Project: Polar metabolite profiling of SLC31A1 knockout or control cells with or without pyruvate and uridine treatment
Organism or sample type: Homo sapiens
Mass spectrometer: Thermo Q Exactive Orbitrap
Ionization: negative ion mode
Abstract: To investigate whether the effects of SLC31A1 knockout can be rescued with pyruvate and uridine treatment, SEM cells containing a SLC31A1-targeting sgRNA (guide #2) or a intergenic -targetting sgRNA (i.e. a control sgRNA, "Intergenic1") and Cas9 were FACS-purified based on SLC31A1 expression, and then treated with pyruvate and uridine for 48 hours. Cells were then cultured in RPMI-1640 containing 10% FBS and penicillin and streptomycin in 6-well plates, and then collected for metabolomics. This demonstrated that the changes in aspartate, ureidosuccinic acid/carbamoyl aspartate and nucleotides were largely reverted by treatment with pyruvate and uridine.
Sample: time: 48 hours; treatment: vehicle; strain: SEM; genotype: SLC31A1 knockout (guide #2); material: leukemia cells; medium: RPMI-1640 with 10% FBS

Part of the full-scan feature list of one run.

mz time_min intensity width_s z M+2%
80.965 0.17 4.4e5 9 - -
128.035 0.24 3.7e5 11 - -
80.965 0.43 4.8e5 16 - -
128.035 0.46 3.7e5 36 - -
80.965 0.53 4.5e5 9 - -
194.906 0.70 3.4e5 81 - -
80.965 0.89 5.1e5 13 - -
272.883 0.89 9.1e4 72 - -
80.965 1.08 5.1e5 22 - -
128.035 1.08 4.0e5 15 - -
332.175 1.44 1.4e5 13 2 -
819.523 1.45 1.2e5 8 1 -
865.510 1.45 9.3e4 8 - -
465.305 1.47 7.8e4 6 - -
747.522 1.48 3.4e5 9 - -
909.556 1.48 1.0e5 6 - -
773.540 1.48 8.2e4 6 - -
393.770 1.50 1.1e5 12 - -
788.551 1.50 1.3e6 7 1 15
311.169 1.50 1.3e6 8 1 -
654.305 1.50 1.0e6 9 1 4
883.541 1.50 8.3e5 9 1 -
834.534 1.50 4.2e5 9 1 -
836.552 1.50 4.2e5 9 1 -
339.201 1.50 4.1e5 8 - -
786.535 1.50 4.1e5 7 1 -
838.567 1.50 3.0e5 7 1 -
810.534 1.50 3.0e5 8 1 -
861.558 1.50 2.9e5 6 - -
484.306 1.50 2.8e5 8 1 -
760.520 1.50 2.7e5 9 1 -
812.549 1.50 2.2e5 8 1 -
626.274 1.50 1.9e5 9 - -
775.556 1.50 1.6e5 8 1 -
911.572 1.50 1.5e5 9 1 -
857.526 1.50 1.4e5 6 1 -
863.571 1.50 1.3e5 7 1 -
98.398 1.50 1.3e5 7 - -
774.542 1.50 1.3e5 8 - -
298.943 1.50 1.0e5 8 - -
